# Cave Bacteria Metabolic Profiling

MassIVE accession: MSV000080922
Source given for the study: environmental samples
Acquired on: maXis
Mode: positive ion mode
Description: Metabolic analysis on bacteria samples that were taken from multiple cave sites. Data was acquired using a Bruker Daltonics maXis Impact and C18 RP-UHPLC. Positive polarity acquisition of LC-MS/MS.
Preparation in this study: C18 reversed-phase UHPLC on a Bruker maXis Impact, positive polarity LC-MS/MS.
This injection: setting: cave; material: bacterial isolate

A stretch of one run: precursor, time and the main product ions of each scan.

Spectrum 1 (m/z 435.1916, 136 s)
110.0730 271
119.0511 198
120.0811 226
129.1012 294
136.0754 210
143.0398 990
147.1087 199
153.0237 361
155.0844 211
161.0490 999
171.0339 915
179.0605 403
189.0442 880
207.0554 911
217.0394 221
225.0644 599
229.1117 427
230.1137 278
244.1634 235
247.1207 404
255.1152 218
257.1088 519
275.1188 519
293.1268 998
303.1104 417
321.1230 270
328.1678 329
433.2411 265

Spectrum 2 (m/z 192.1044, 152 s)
53.9435 17
80.9492 24
91.0571 23
93.0569 18
105.0722 21
106.0668 91
107.0744 192
108.0831 203
109.0851 48
110.0696 25
117.0567 17
121.0709 23
121.0876 22
131.0738 18
132.0816 31
133.0822 21
134.0623 414
135.0604 40
148.0777 37
149.0849 218
150.0927 539
151.0973 39
164.0750 27
174.0924 73
175.0895 23
177.0757 17
181.0755 42
192.1044 999

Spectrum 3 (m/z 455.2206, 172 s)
84.0466 144
102.0572 254
118.0887 197
129.1061 38
155.1199 48
181.1004 999
182.1039 79
183.1159 669
183.1491 45
184.1180 115
191.0853 74
199.1087 47
207.1031 47
209.0961 541
210.0984 62
211.1107 46
211.1480 53
226.1238 31
227.1066 44
229.1227 571
229.1565 37
230.1256 82
292.1346 31
338.1383 207

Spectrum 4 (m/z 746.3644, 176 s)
129.1061 91
147.1153 95
167.0848 48
195.0798 65
217.1375 644
218.1414 94
226.1600 177
244.1345 59
244.1702 999
245.1337 123
245.1729 125
259.0802 205
292.1356 70
328.1374 65
356.1319 106
360.1979 48
391.2390 44
411.2100 56
439.2017 39
475.2112 137
486.2792 33
488.2947 167
489.3000 49
503.2056 49
682.3657 600
683.3693 201
684.3701 65
746.3640 948

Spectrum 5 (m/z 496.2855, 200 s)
116.0737 32
120.0834 59
141.0700 34
155.0838 38
169.0641 115
183.0804 225
183.1535 999
184.1571 114
199.1100 34
211.1483 82
227.1067 33
231.1758 37
238.1226 146
240.1741 43
266.1192 927
267.1204 116
268.1210 30
328.2277 64
329.2335 34
345.1917 32
346.1960 30
351.2091 659
352.2108 164
379.2044 69

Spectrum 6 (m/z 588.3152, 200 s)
116.0733 60
120.0832 87
122.0742 82
166.0896 285
167.0934 50
169.1373 850
170.1404 101
181.1008 188
183.1529 234
184.1573 37
197.1327 784
198.1350 123
209.0960 228
210.1016 47
211.1480 181
229.1228 42
235.1598 108
263.1468 999
264.1481 132
298.1805 45
308.1666 41
326.1768 511
327.1806 100
360.2083 47
374.1766 112
392.1902 72
473.2933 68
588.3132 161

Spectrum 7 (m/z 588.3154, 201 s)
116.0735 52
120.0839 154
122.0750 56
166.0902 292
169.1377 996
170.1412 122
181.1012 230
183.1536 168
197.1336 739
198.1357 98
209.0969 255
211.1487 133
213.1292 60
217.1379 51
229.1230 57
229.1578 56
235.1610 123
263.1463 999
264.1488 164
298.1838 51
326.1776 529
327.1818 116
360.2014 68
374.1767 90
378.1737 90
392.1903 79
473.3000 48
588.3091 184

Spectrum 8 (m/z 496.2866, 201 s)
110.0726 45
120.0830 57
127.0934 53
129.1064 75
155.0849 68
169.0649 73
183.0803 175
183.1536 999
184.1584 74
197.1321 53
199.1138 75
200.1127 51
211.1495 143
213.1303 56
215.1451 97
228.1118 51
229.1588 71
238.1255 145
240.1770 79
245.1296 51
266.1199 798
267.1210 206
302.1548 62
328.2288 55
351.2101 658
352.2125 163
379.2018 61
399.2053 48

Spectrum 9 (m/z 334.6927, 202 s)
86.0995 164
96.0837 74
98.0278 61
122.0636 79
125.0746 262
139.0914 118
141.1063 194
142.0897 69
150.0601 66
156.1061 580
157.1095 76
166.0906 93
167.0864 638
168.0879 68
183.1171 95
183.1544 110
184.1120 305
195.0811 289
201.1292 999
202.1302 108
212.1087 557
213.1061 72
229.1608 465
239.1447 212
263.1465 78
264.1409 65
267.1405 77
309.1517 206

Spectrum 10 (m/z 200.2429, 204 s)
54.9682 54
55.9319 45
86.1002 57
97.9984 43
106.0338 51
108.0513 67
108.0720 45
114.1305 43
115.0565 43
116.1470 480
116.9835 54
117.0609 53
118.0048 47
132.0875 46
133.0740 51
136.1227 51
145.0878 43
148.1494 59
159.0949 65
167.0694 43
168.0652 50
173.9423 46
175.1240 44
179.0707 69
181.0740 43
183.0830 48
183.1045 51
200.2434 999

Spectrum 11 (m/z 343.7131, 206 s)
110.0752 78
112.0900 401
113.0755 70
113.0943 72
120.0859 195
127.0915 249
140.0873 166
140.1473 87
152.0861 116
154.1017 128
155.0872 374
156.0831 134
157.1138 155
164.0850 121
169.1146 999
170.1163 121
186.1407 520
197.1098 538
198.1145 66
214.1366 949
215.1372 88
217.1410 225
225.1055 104
229.1623 380
277.1370 67
294.1654 64
310.2053 85
311.1894 247

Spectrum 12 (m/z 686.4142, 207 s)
157.1120 72
169.1122 73
169.1377 62
183.1559 59
197.1091 140
211.1490 99
215.1453 98
217.1315 60
226.1306 67
229.1619 334
230.1215 163
243.1402 147
244.1386 72
245.1377 59
247.1355 61
314.1805 67
326.2123 125
344.1930 135
413.2391 83
428.2280 72
439.3044 66
441.2392 70
489.2559 68
573.3270 131
574.3380 55
669.3909 110
670.3883 57
686.4173 999

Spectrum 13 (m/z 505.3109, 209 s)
86.0988 37
136.0790 348
137.0809 40
183.1525 52
229.1602 999
230.1633 147
245.1169 37
249.1640 199
250.1691 32
390.1875 51

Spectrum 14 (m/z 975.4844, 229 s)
134.0751 144
183.1510 91
206.0967 141
211.1472 262
212.1507 109
229.1594 171
247.1560 131
275.1535 304
284.1235 101
326.2102 567
360.1955 119
374.1834 105
439.2909 96
470.2652 248
485.2893 154
503.2245 137
509.2012 360
510.2110 145
600.3553 378
601.3613 132
622.2883 371
650.2841 734
651.2861 319
714.3988 98
860.4235 325
861.4271 160
862.4391 130
975.4855 999

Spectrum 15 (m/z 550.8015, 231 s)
120.0838 73
133.0632 102
136.0790 325
155.0848 356
183.1546 450
211.1490 225
213.0928 195
217.1404 198
229.1600 130
230.1185 999
230.1583 66
231.1209 134
235.1487 241
236.1505 65
240.1749 93
245.1332 168
252.1391 161
263.1427 108
269.1707 54
326.2155 170
337.2296 407
338.2315 85
342.2460 81
365.2234 177
366.2238 57
399.2102 67
439.2995 231
440.3014 60

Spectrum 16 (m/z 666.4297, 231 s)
86.0994 37
126.0595 30
183.1516 64
195.1173 48
211.1481 70
228.1392 256
229.1584 400
230.1633 64
308.2032 31
325.1942 58
326.2139 999
327.2161 168
353.1862 36
438.2829 43
439.2992 53

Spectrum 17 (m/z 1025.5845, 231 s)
199.1450 37
217.1355 54
245.1210 68
342.1906 112
343.1934 55
355.1645 62
356.1521 51
373.1744 67
453.2175 37
455.2703 115
486.2748 65
487.2993 37
555.3411 47
583.3328 324
584.3369 126
585.3423 48
653.4142 78
654.4133 72
682.4101 56
753.4849 50
781.4761 414
782.4753 176
783.4831 57
810.4047 39
827.4442 999
828.4453 415
829.4538 125
1025.5835 499

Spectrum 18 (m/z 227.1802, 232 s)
86.0986 45
98.0989 55
104.0529 31
140.0520 31
154.0688 83
154.1625 63
155.0719 59
170.0894 46
173.0334 92
181.0800 187
182.0871 282
183.0920 38
213.0554 45
214.0614 999
215.0615 60
225.1428 36

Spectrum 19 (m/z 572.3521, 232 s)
98.0614 54
120.0827 113
126.0569 115
167.1209 40
169.1367 491
183.1530 42
195.1174 87
197.1320 451
198.1332 41
211.1465 55
217.1375 389
218.1404 54
229.1576 55
245.1327 287
246.1352 51
263.1435 98
279.1750 207
294.1849 66
342.1848 77
360.1959 164
361.2027 44
376.2264 407
377.2312 92
413.2631 42
473.2820 999
474.2841 284
475.2894 76
572.3536 86

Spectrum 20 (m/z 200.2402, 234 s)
49.9668 32
77.0399 32
96.9405 33
98.0678 34
105.0724 33
109.0771 27
110.0758 33
113.0657 41
116.1455 223
118.1435 31
118.8814 31
119.0245 28
121.0980 29
125.0273 28
126.1010 30
127.0066 31
128.0527 54
133.0729 31
134.0645 32
136.0929 29
139.0796 33
143.0601 37
163.8886 33
165.0664 30
168.0912 33
169.9881 28
192.9185 31
200.2400 999

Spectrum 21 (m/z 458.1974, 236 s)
84.0871 41
110.0742 40
116.0706 70
120.0814 53
129.1060 68
130.0897 57
154.0508 86
155.0789 57
169.1342 69
183.1513 124
195.1148 42
197.1300 57
200.0924 38
202.0556 209
204.1482 49
229.1559 999
230.0489 47
230.1584 193
240.1310 38
249.0600 47
263.1404 176
264.1438 42
301.2126 40
309.0937 46
327.1056 51
342.1913 40
343.1743 40
360.1961 111

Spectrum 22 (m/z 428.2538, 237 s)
86.0990 141
116.0727 115
120.0806 256
153.1014 106
155.0802 106
156.0786 109
169.1353 411
170.1372 128
171.1158 421
171.1529 202
197.1295 864
199.1097 943
209.0929 193
213.1235 117
229.1540 103
263.1407 656
264.1398 142
280.1650 248
296.1981 417
297.2033 205
298.1762 999
299.1793 266
360.1904 253
369.2451 213
379.2340 128
395.2659 131
397.2433 629
398.2449 127

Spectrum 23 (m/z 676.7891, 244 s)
120.0845 406
121.0892 212
136.0803 355
183.1216 186
195.1154 153
213.1328 120
217.1384 185
218.1445 188
229.1651 137
235.1164 169
238.1254 186
245.1345 148
246.1410 130
252.1437 178
280.1834 164
326.2196 150
360.1983 131
361.2066 221
362.2068 120
376.2361 129
377.2367 278
378.2408 228
379.1581 155
473.2883 190
474.2921 656
475.2946 999
476.2980 543
533.1932 123

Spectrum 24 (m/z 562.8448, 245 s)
120.0862 195
171.1587 231
195.1221 135
199.1175 243
199.1516 171
217.1428 272
227.1136 167
229.1270 136
245.1290 320
263.1492 355
264.1532 282
342.1937 204
344.1948 152
348.2036 606
349.2077 122
358.2264 162
360.2083 216
361.2107 257
362.2096 87
427.2869 113
428.2991 87
448.2240 373
449.2279 99
455.2836 242
461.2922 736
462.2928 261
472.3110 104
561.3120 999

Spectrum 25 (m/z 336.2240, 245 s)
84.0842 85
86.1012 229
93.0750 69
98.0640 174
103.0583 143
120.0862 999
121.0889 112
126.0601 196
132.1067 167
133.0337 111
134.0426 89
149.1041 77
167.1258 216
169.1393 115
171.1563 694
172.1568 86
182.1242 115
183.1227 71
195.1235 210
196.1258 106
197.1405 134
199.1547 287
217.1427 296
245.1371 167
263.1487 80
279.1831 129
294.1933 84
296.2090 74

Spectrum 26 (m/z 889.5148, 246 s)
155.0884 42
217.1430 134
229.1653 396
230.1671 45
235.1533 39
245.1387 93
263.1496 98
286.1891 162
326.2245 44
360.2061 108
365.2280 33
383.2443 999
384.2472 202
385.2475 37
399.2192 68
479.2755 34
507.2816 35
530.3171 47
558.3071 35
561.3114 223
627.3768 336
628.3764 120
629.3867 37
790.4400 31
889.5183 249

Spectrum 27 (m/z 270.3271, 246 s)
53.9102 25
85.1066 24
98.0255 25
103.0552 27
111.0364 30
111.0586 31
122.0616 23
131.1682 24
136.1179 25
154.0053 30
156.0524 24
156.0897 23
168.0936 26
172.0154 36
179.1028 23
184.2142 83
186.2299 464
187.2307 45
193.0293 24
195.0895 36
207.0609 26
210.1348 26
211.1380 23
212.1212 27
225.0750 35
225.1136 26
268.1396 23
270.3272 999

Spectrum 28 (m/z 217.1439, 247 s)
115.0607 53
117.0760 160
143.0797 144
144.0882 999
145.0911 129
155.0678 42

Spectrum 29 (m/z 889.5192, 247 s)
136.0813 41
155.0896 47
217.1439 108
218.1469 42
229.1660 322
230.1688 66
235.1563 52
245.1386 135
263.1505 137
264.1545 38
286.1896 117
326.2221 67
337.2348 40
360.2075 87
361.2121 40
383.2460 999
384.2496 250
399.2202 56
507.2779 43
530.3199 36
555.2479 105
558.3195 35
561.3127 225
627.3784 383
628.3817 143
629.3875 38
661.3602 41
889.5184 279

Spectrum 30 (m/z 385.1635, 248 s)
116.0770 53
127.0406 51
128.1102 62
130.0913 54
144.0875 65
177.1105 59
184.0801 54
195.0721 341
196.0748 49
198.1947 52
201.1297 58
203.1562 52
205.1421 88
209.1296 53
211.1514 68
213.0823 702
219.1541 55
227.1412 63
229.1643 84
255.1292 49
259.1180 59
280.1887 56
281.1114 542
282.1134 103
299.1243 703
300.1263 123
301.1055 53
385.1601 999
